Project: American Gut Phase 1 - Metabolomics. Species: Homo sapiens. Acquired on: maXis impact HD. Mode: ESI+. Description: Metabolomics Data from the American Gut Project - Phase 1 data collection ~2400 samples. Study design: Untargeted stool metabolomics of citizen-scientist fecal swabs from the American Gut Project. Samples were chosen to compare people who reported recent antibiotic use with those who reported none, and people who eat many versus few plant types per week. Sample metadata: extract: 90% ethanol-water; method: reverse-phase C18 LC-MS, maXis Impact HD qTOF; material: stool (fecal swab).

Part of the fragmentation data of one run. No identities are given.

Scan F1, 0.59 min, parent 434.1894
Product m/z,Abund
434.1863,999
323.1577,148
185.0171,90
416.1844,82
382.9301,74
289.1124,70
381.2162,64
245.9740,62
202.0896,55
431.8203,55
201.0529,53
234.9963,53
357.1795,53
234.0744,51
289.1663,51
362.8071,51
418.1175,51
432.2581,51

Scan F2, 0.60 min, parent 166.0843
Product m/z,Abund
120.0804,999
166.0872,613
84.9587,125
149.0562,96
121.0848,78
143.9977,66
125.9859,51
122.0824,47
154.0412,47
84.0431,35
131.0390,35
124.0873,29
136.9546,27

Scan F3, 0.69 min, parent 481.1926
Product m/z,Abund
481.1890,999
173.0836,109
463.1679,95
407.2135,90
222.0418,87
301.1246,87
401.0294,87
360.1830,84
176.9459,81
365.0286,81
271.9323,76
338.1521,71
436.4552,68
457.1322,65
431.3428,62
314.1162,60
371.0290,60
210.0498,57

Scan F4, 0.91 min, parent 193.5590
Product m/z,Abund
89.0591,999
133.0856,736
117.0646,115
167.0793,112
107.0679,108
156.9515,105
142.9816,102
85.0977,99
138.0416,89
133.1691,69
156.9739,69
170.9703,69
151.0956,62
177.1046,56

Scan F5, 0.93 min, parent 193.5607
Product m/z,Abund
89.0593,999
133.0891,215
107.0684,162
151.0948,112
79.0554,92
119.9467,75
177.1061,61
132.9597,59
122.0946,53
152.9638,50

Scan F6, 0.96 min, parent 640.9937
Product m/z,Abund
602.0137,999
449.8792,897
526.4323,845
346.8189,768
147.0661,692
544.8772,692
263.9531,640
350.9509,640
393.9750,640
449.1477,640
496.9907,640
539.9929,640
425.4347,615
443.8792,615
365.3780,589
384.9985,589
299.1620,563
329.9592,563

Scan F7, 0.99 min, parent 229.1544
Product m/z,Abund
204.9664,999
211.0991,958
171.8297,853
158.9700,729
163.9393,687
185.1018,646
149.0587,583
218.0334,520
164.9043,500
181.9784,416
128.9479,396
171.8947,354
204.9002,354

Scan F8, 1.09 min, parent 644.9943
Product m/z,Abund
641.4996,999
597.3422,829
560.6179,773
641.9965,716
247.9884,641
332.9290,622
274.9325,584
378.9464,566
220.9268,528
491.9663,509
603.7244,509
604.9464,509
83.0224,490
434.9365,452
521.9711,434
562.0401,396
217.0664,377
518.0112,377

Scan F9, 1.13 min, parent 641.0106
Product m/z,Abund
602.0218,999
267.9516,256
494.7847,232
594.3712,232
185.0787,216
231.0833,208
559.0432,208
560.2157,208
543.9379,192
520.9092,184
351.9637,176
532.9404,176
507.7505,168
381.1813,160
541.9548,160
601.9595,152
287.9512,144
373.0523,136

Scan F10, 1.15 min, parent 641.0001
Product m/z,Abund
641.0029,999
602.0145,281
585.4175,184
590.5037,184
191.9640,173
246.9659,173
359.0687,173
560.5643,162
368.0152,140
286.9361,130
367.9110,130
434.0888,124
573.0630,124
250.9079,119
424.9079,119
493.9404,119
345.0361,113
394.9514,113

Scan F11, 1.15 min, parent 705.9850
Product m/z,Abund
644.0076,999
645.0129,160
705.9872,138
582.0246,115
307.1877,104
622.0277,101
594.2579,90
550.6551,87
289.9926,84
602.0339,84
614.6763,84
478.8691,79
521.0064,79
644.9466,76
278.9175,73
360.8763,73
647.0097,73
244.9355,68

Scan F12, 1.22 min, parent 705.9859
Product m/z,Abund
644.0116,999
705.9808,520
645.0110,164
603.0136,122
393.9673,106
602.0238,96
581.6808,93
652.4891,93
464.5422,90
601.9612,77
639.0500,74
509.8611,71
605.3823,71
619.8835,71
288.9274,67
486.8245,67
602.8324,67
413.9763,61

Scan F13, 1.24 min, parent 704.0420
Product m/z,Abund
644.0129,999
582.0232,223
602.0249,190
645.0184,146
577.7862,105
663.5256,97
451.4356,88
575.2087,88
636.6885,88
351.9747,76
594.9435,76
328.9384,73
262.0804,70
386.8065,70
622.0409,67
268.9874,64
326.9217,64
575.2430,64

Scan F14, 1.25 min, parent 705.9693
Product m/z,Abund
644.0137,999
645.0156,106
86.0968,101
249.9792,96
602.0294,69
321.8759,61
685.9914,61
585.6903,58
332.0781,54
620.4554,53
643.9619,53
297.0614,51
422.8947,50
562.0118,48
89.0713,46
369.1176,46
378.7034,45
448.8616,41

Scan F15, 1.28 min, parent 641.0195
Product m/z,Abund
602.0277,999
336.9091,505
386.9655,505
613.6750,411
182.0812,388
405.3566,388
459.4015,388
267.9405,376
579.9264,364
493.1173,329
603.0137,306
520.0030,294
435.9743,282
538.8923,282
455.9769,259
462.8148,259
268.8844,235
484.0920,235

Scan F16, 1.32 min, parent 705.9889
Product m/z,Abund
644.0106,999
602.0291,127
582.0208,100
556.9587,87
288.9181,85
442.0804,79
492.8528,74
574.7609,74
600.4521,74
442.8336,69
567.6606,69
646.0070,69
210.9147,61
643.8719,61
610.0494,58
620.3358,58
496.9337,55
608.1686,55

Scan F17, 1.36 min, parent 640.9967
Product m/z,Abund
641.0053,999
602.0243,651
309.2426,412
522.0007,348
441.8136,293
461.9294,293
621.1930,293
520.0056,257
392.8790,238
455.9951,238
505.8062,220
568.7540,211
561.1644,202
516.9561,192
562.0231,192
204.0211,165
295.8602,165
597.3114,165

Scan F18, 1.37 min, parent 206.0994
Product m/z,Abund
188.0700,999
146.0591,474
189.0732,100
144.0783,91
118.0639,86
159.0907,85
143.0710,79
132.0830,57
115.0592,35
188.0299,32
131.0701,28
170.0624,27
146.0247,25
133.0846,24
117.0754,23
115.0418,22

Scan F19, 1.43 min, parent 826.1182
Product m/z,Abund
622.0311,999
205.0965,394
188.0687,284
623.0212,195
418.4844,125
644.0190,112
494.4477,87
665.4893,81
570.8294,78
558.0198,76
493.1371,72
540.0103,72
620.9916,72
478.7929,60
749.5672,60
289.9453,58
513.7841,58
694.8237,58

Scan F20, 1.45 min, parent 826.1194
Product m/z,Abund
622.0297,999
188.0711,309
205.0941,239
558.0309,156
455.9875,149
623.0242,140
540.0105,126
146.0567,113
205.2394,95
475.9935,88
624.0371,77
460.8061,74
244.0076,72
433.9807,72
683.0049,65
661.7374,63
768.5692,63
83.0221,61

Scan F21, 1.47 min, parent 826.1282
Product m/z,Abund
622.0311,999
205.0964,390
623.0297,193
188.0692,107
540.0030,103
287.9456,92
311.9460,92
805.9854,84
147.0640,82
573.0163,82
352.9540,67
477.9776,65
209.1141,63
371.9663,63
603.2509,63
624.0270,63
707.9810,63
745.6987,61

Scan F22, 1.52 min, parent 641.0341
Product m/z,Abund
602.0200,999
423.9016,809
603.0356,809
631.0218,809
609.1505,785
246.9748,690
229.9195,619
443.0987,619
445.4010,619
524.8775,619
562.0134,619
341.9086,595
131.9560,547
338.0471,547
438.7697,547
455.9864,547
504.9052,547
621.9798,547

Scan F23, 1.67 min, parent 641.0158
Product m/z,Abund
602.0185,999
475.9908,829
525.9984,622
188.0080,603
188.9576,584
631.0214,566
184.9523,546
492.9393,546
375.9604,528
391.1195,528
622.0134,509
246.9123,471
199.0951,453
353.9663,453
444.6926,433
524.7914,433
289.0235,415
426.7625,377

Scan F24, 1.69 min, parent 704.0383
Product m/z,Abund
644.0141,999
568.9582,160
645.0080,160
474.4820,106
525.9384,103
513.3531,100
290.0032,94
648.0911,91
563.0421,88
378.8522,85
616.9009,85
686.1511,85
549.1832,81
643.6398,81
299.0234,75
456.6576,75
550.9491,72
404.1686,69

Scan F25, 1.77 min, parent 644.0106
Product m/z,Abund
644.0116,999
641.0034,209
641.4989,89
123.0340,66
602.0175,57
133.0521,55
457.9657,55
330.9969,54
630.9898,49
410.0147,48
519.9987,46
509.0596,45
527.0471,43
641.1072,43
525.9415,41
641.1433,41
347.9148,40
522.2679,40

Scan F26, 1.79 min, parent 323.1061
Product m/z,Abund
277.0948,999
207.0526,339
295.1064,267
251.0813,171
278.1035,141
198.9755,65
256.9928,61
189.0363,59
231.0538,55
296.1130,55
176.1160,53
323.1058,53
249.1301,49
299.8893,45
301.0906,45
319.8845,45
168.9940,41
304.0146,41

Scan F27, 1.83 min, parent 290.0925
Product m/z,Abund
165.1285,999
178.9424,868
195.0561,825
177.0458,782
184.0959,760
265.0927,738
273.1569,738
197.9993,695
258.9374,695
124.0976,673
269.0025,564
221.0688,543
239.0827,543
250.9545,543
176.0654,521
192.8908,521
231.0801,521
271.1236,521

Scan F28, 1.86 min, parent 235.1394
Product m/z,Abund
216.1198,999
198.1078,272
142.0876,165
209.0817,141
170.1218,134
188.1221,131
217.1256,121
99.9835,117
188.0935,114
230.9578,114
112.0372,110
131.0706,107
83.0488,93
114.0565,90
86.0622,86
104.0717,83
124.0712,83
199.1257,76

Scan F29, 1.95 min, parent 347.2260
Product m/z,Abund
123.1195,999
347.2245,982
102.0895,789
201.1056,701
323.0393,684
323.1273,631
116.0540,579
186.0927,544
84.0803,491
330.1406,473
76.9266,456
142.0171,421
203.0457,421
210.9710,421
86.0962,386
209.0936,386
293.9451,386
172.0071,368

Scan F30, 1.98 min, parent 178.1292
Product m/z,Abund
119.0461,999
172.9594,926
91.0529,877
149.0088,780
86.9763,634
152.9625,609
154.9662,536
160.1296,463

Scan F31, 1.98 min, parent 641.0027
Product m/z,Abund
602.0167,999
328.1883,908
259.0233,885
604.0964,863
325.8121,817
580.8555,817
533.9415,726
617.8842,726
446.0709,681
493.6631,681
444.0518,658
470.1539,636
479.9958,636
517.9826,636
565.7656,636
206.0521,613
508.1700,590
517.0533,590

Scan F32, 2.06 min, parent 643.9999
Product m/z,Abund
641.0063,999
602.0112,393
641.5140,344
640.4185,317
303.9036,303
493.9314,289
291.9558,282
519.6899,269
603.0240,269
345.7209,227
528.9824,220
230.9411,214
174.0506,207
196.9346,207
629.2377,207
594.1130,193
311.2277,186
372.9691,186

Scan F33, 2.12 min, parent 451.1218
Product m/z,Abund
451.1179,999
449.2125,130
190.0426,127
275.1511,110
349.9463,110
250.8379,107
227.1088,100
185.0391,90
271.0670,90
427.4788,84
169.0227,77
335.0279,77
431.1838,77
264.0476,74
327.1266,74
424.8685,67
378.1899,63
279.1181,57

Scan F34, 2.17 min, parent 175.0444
Product m/z,Abund
175.0439,999
155.0454,127
113.8735,55
137.0386,55
129.0363,51
165.0048,49
150.0168,45
140.1227,37
160.9871,36
127.0386,34
141.8396,30
147.0026,28

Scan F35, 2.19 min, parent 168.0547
Product m/z,Abund
168.0547,999
148.0564,240
143.9963,172
126.0434,167
84.9580,92
113.0346,79
139.0545,70
98.9461,55
151.1110,53
162.0067,48
139.9821,46
141.0577,42
163.0240,40
163.0090,37

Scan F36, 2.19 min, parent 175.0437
Product m/z,Abund
175.0434,999
155.0399,134
146.0359,103
86.0662,98
133.0138,86
114.1046,82
118.0840,61
90.0544,59
158.9998,59
166.0358,40
84.9599,34
160.0537,33

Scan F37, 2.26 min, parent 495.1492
Product m/z,Abund
495.1443,999
375.2003,103
124.1129,60
169.1332,54
195.0603,54
348.9990,48
456.0486,48
413.4779,46
397.2091,43
330.0634,41
467.8483,40
239.0798,38
255.9417,38
456.7189,38
171.0918,37
374.8383,36
415.0694,36
329.0878,34

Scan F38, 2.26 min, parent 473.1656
Product m/z,Abund
393.2087,999
203.0924,111
332.1634,105
393.0935,102
199.1015,97
259.0457,88
172.9917,85
353.1277,83
407.0080,83
470.6627,83
218.1289,80
172.9496,77
364.1463,77
371.7239,77
416.7556,77
389.2486,74
346.1791,68
378.1163,68

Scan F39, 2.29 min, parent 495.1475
Product m/z,Abund
495.1477,999
375.2070,62
490.2496,44
388.1302,27
188.9192,26
315.0651,26
265.0543,25
440.0574,25
126.0882,24
376.2012,24
242.9875,23
282.1134,23
402.0131,23
209.0475,23
386.0892,23
166.0853,22
255.0921,22
415.1814,22

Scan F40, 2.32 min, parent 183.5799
Product m/z,Abund
161.0647,999
139.0517,456
148.0582,224
126.0437,219
159.9676,135
163.0298,130
145.0172,107
181.0400,63
155.0258,56
167.0216,54
119.0015,51
99.9666,50
127.0457,47
90.9775,45
113.9632,39
142.9661,31
155.9736,31

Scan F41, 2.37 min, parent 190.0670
Product m/z,Abund
190.0679,999
161.0657,250
139.0502,98
148.0567,75
175.0791,61
82.0189,40
135.0453,40
157.0566,40
126.0445,39
145.0168,38
151.0146,38
187.0290,36
126.0320,35
121.9662,31
152.1794,31
171.1032,31
146.0721,30
87.0598,27

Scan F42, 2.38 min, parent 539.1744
Product m/z,Abund
539.1738,999
419.2271,71
194.1194,70
295.1527,64
442.1143,55
537.1440,55
537.1936,55
439.2466,53
498.4977,52
179.9156,50
116.0735,49
135.9697,47
499.5254,47
153.0909,45
278.0094,45
447.8495,45
491.1438,44
142.0944,42

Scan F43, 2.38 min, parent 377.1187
Product m/z,Abund
319.1366,999
261.1298,124
320.1393,114
319.3391,40
259.0447,39
114.0577,38
163.0485,36
341.0570,35
131.0042,33
287.0848,32
171.0222,31

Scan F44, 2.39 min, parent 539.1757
Product m/z,Abund
539.1750,999
419.2302,117
420.2267,59
250.0434,29
375.2029,29
83.0522,28
225.1232,28
260.7156,26
424.0660,26
537.5995,26
449.0756,25
491.3267,25
304.0854,24
319.0764,24
394.9924,24
526.2570,24
231.0045,23
258.0889,23

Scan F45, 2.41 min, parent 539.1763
Product m/z,Abund
539.1761,999
419.2274,113
377.1373,44
537.1614,35
437.2222,29
537.2015,25
261.1224,25
212.9866,23
405.0562,23
526.9700,23
281.9976,22
420.1835,21
501.1921,21
450.0699,21
145.0912,20
442.1227,20
494.1380,20
511.1954,20

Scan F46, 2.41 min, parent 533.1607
Product m/z,Abund
437.2314,999
438.2464,210
453.1996,109
439.2390,78
234.0750,64
409.1758,64
251.0786,60
441.0912,50
231.0462,49
236.0913,48
230.0474,46
364.0943,45
344.1218,44
407.1893,41
189.0395,40
330.8716,40
518.2223,40
470.1837,37

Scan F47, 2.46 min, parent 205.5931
Product m/z,Abund
183.0767,999
161.0646,905
139.0519,356
163.0270,312
189.0427,284
145.0172,256
148.0568,173
181.0379,139
92.0470,134
171.9860,86
184.0796,81
175.0304,58
113.1212,56
156.0101,51
182.0112,51
168.0515,50
174.0696,50

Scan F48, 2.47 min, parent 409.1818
Product m/z,Abund
407.1884,999
409.1843,291
349.1832,107
350.1894,22

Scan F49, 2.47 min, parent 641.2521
Product m/z,Abund
371.2271,999
133.0855,258
372.2322,206
89.0601,169
177.1115,115
156.0113,104
271.0312,103
221.1344,48
373.2318,26
327.2025,26
283.1769,26

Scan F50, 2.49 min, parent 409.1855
Product m/z,Abund
407.1882,999
349.1828,125
409.1888,75

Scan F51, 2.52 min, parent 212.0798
Product m/z,Abund
212.0817,999
183.0770,565
161.0629,310
138.0909,200
196.1337,151
139.0519,130
152.0654,125
128.0923,113
146.0440,110
174.0693,107
181.0385,98
137.0916,93
148.0543,93
163.0247,93
155.8969,87
166.0392,87
151.0284,72
205.0245,72

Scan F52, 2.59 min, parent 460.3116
Product m/z,Abund
460.3119,999
415.2539,390
133.0857,174
89.0582,107
177.1129,75
327.1409,50
363.0718,45
241.1441,43
403.1219,43
222.1356,42
437.1187,40
272.1527,38
414.1067,38
415.1125,38
170.9512,35
419.0756,35
221.1415,34
300.8591,34

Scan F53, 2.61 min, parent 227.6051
Product m/z,Abund
205.0903,999
207.0538,885
163.0293,549
145.0171,483
183.0774,409
139.0471,257
161.0661,254
180.1005,109
162.0635,102
105.8457,99
85.0648,97
185.0777,84
120.0455,81
173.0108,81
205.0049,81
214.9470,81
159.9702,76
224.9984,76

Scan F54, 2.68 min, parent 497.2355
Product m/z,Abund
497.2346,999
495.2538,24
272.0727,18
261.1076,17
429.9775,17
495.1353,16
409.1398,16
277.1022,14
280.1500,14
136.0716,14
321.3571,12
135.0961,12
296.0922,12
491.1108,12
109.0636,12
129.0675,11
156.1203,11
295.0678,11

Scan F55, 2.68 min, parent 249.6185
Product m/z,Abund
227.1040,999
207.0547,542
205.0910,477
233.0702,393
183.0792,365
145.0178,273
163.0246,267
161.0649,231
189.0424,177
181.0403,147
196.0848,119
225.0630,76
139.0465,66
174.0728,64
228.1055,64
126.0470,58
124.9894,53
130.0502,53

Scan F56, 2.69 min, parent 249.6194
Product m/z,Abund
227.1033,999
205.0910,500
207.0548,351
161.0645,291
183.0785,286
233.0675,261
163.0274,238
189.0419,235
145.0158,228
139.0519,119
174.0734,119
148.0559,93
181.0369,73
225.0646,72
89.0618,60
196.0873,57
133.0845,48
228.1064,46

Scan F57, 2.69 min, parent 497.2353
Product m/z,Abund
497.2353,999
495.2419,417
495.1607,40
437.2347,31
438.2386,14
330.3304,12
261.1093,11
379.8680,10
296.7417,10
183.0559,10
286.9442,9
266.0555,9
416.0804,9
459.1691,9
433.8590,9

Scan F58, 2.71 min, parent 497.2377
Product m/z,Abund
495.2406,999
497.2369,146
437.2366,139

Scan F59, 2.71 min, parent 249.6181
Product m/z,Abund
227.1050,999
205.0910,314
233.0676,284
207.0533,257
163.0273,243
145.0180,198
161.0650,147
206.0938,117
189.0393,96
89.0599,76
183.0798,76
143.0017,74
139.0512,71
225.0690,65
190.0578,61
107.0741,56
148.0569,50
216.0788,49

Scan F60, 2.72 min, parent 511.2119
Product m/z,Abund
509.2205,999
511.2122,242
451.2098,162
393.2108,48
452.2145,38
394.2190,25

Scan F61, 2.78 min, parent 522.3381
Product m/z,Abund
503.3062,999
520.3323,975
133.0857,470
89.0596,457
504.3094,222
177.1117,200
221.1377,61
505.3134,53
522.3385,52
459.2803,39
265.1636,38
309.1909,36
134.0891,34
87.0439,32
415.2536,22
90.0629,20

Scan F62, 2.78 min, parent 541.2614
Product m/z,Abund
541.2626,999
539.2601,64
87.0446,11
433.0518,11
498.4943,11
136.9734,10
459.2868,10
271.1367,10
335.1218,9
159.0780,9
383.9698,9
420.1278,9
537.2400,9
187.0082,9
137.0601,9
497.2194,8
227.1007,8
285.0282,8

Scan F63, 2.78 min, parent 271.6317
Product m/z,Abund
249.1170,999
207.0537,405
233.0707,369
251.0789,362
227.1044,305
189.0443,287
183.0779,255
161.0649,251
205.0912,166
218.1005,160
163.0281,141
196.0869,135
145.0152,128
181.0347,107
225.0674,83
252.0834,67
234.0779,66
89.0592,62

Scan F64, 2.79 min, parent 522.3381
Product m/z,Abund
503.3057,999
520.3322,964
133.0854,402
89.0596,383
504.3089,224
177.1116,212
221.1377,75
522.3365,44
505.3119,43
265.1638,41
87.0436,33
459.2793,31
309.1915,31
134.0885,24

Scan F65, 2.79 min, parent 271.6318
Product m/z,Abund
249.1164,999
207.0533,418
251.0787,400
205.0905,366
233.0685,335
227.1037,209
145.0180,194
183.0763,191
189.0446,179
163.0246,179
161.0648,153
174.0704,120
218.0971,112
89.0567,74
181.0370,60
146.8321,57
196.0858,57
225.0646,57

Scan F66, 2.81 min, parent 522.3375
Product m/z,Abund
503.3064,999
520.3328,971
133.0857,414
89.0596,325
504.3096,242
177.1116,230
221.1375,51
522.3403,46
505.3106,46
265.1621,45
309.1916,32
87.0447,31
459.2800,30
134.0900,25
327.1995,23
178.1150,23
353.2157,22
90.0632,20

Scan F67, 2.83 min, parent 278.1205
Product m/z,Abund
278.1197,999
168.0586,203
161.0611,183
183.0777,183
227.1015,138
203.0813,129
159.0512,125
205.0961,117
251.0798,117
177.0440,93
147.0423,80
211.0911,80
156.0533,78
152.0571,74
139.0532,72
163.0286,72
182.0655,70
223.0908,66

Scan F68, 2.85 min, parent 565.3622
Product m/z,Abund
547.3333,999
565.3636,420
133.0856,370
89.0596,302
548.3362,248
177.1119,190
221.1390,53
549.3375,50
265.1650,37
503.3032,28
87.0438,27
309.1905,26
353.2174,22

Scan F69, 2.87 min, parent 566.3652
Product m/z,Abund
564.3588,999
547.3325,643
133.0855,255
89.0596,215
548.3358,165
177.1119,128
566.3645,62
221.1386,39
549.3383,33
265.1643,26
309.1907,23
87.0433,20

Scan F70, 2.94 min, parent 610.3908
Product m/z,Abund
608.3853,999
591.3589,428
133.0857,290
89.0596,259
592.3627,116
177.1112,110
610.3920,58
221.1391,33
593.3629,30
87.0437,26
134.0890,21

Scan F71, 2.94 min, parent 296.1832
Product m/z,Abund
89.0592,999
133.0850,698
177.1116,353
102.0689,241
124.0810,195
155.0979,183
146.0934,138
80.0545,89
221.1428,79
151.1009,61
134.0885,60
107.0671,42
87.0454,36
180.1022,30
236.0600,26
84.9602,25
111.0717,25
276.1352,25

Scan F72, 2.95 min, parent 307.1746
Product m/z,Abund
89.0581,999
144.0752,507
133.0857,446
159.0476,350
166.0896,275
210.1193,273
177.1104,261
168.0507,239
188.1035,212
225.0863,174
181.0750,125
121.0335,113
284.6921,109
87.0459,104
296.6798,99
283.1776,97
107.0687,94
247.1039,92

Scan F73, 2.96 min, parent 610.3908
Product m/z,Abund
608.3848,999
591.3582,459
133.0856,275
89.0596,248
592.3599,129
177.1111,105
610.3912,64
221.1383,35
593.3659,28
87.0440,27
265.1632,22
134.0882,22

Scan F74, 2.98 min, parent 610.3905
Product m/z,Abund
608.3848,999
591.3591,421
133.0853,316
89.0593,208
592.3614,121
177.1117,118
610.3918,69
87.0439,33
221.1380,28
593.3668,23
353.2162,21
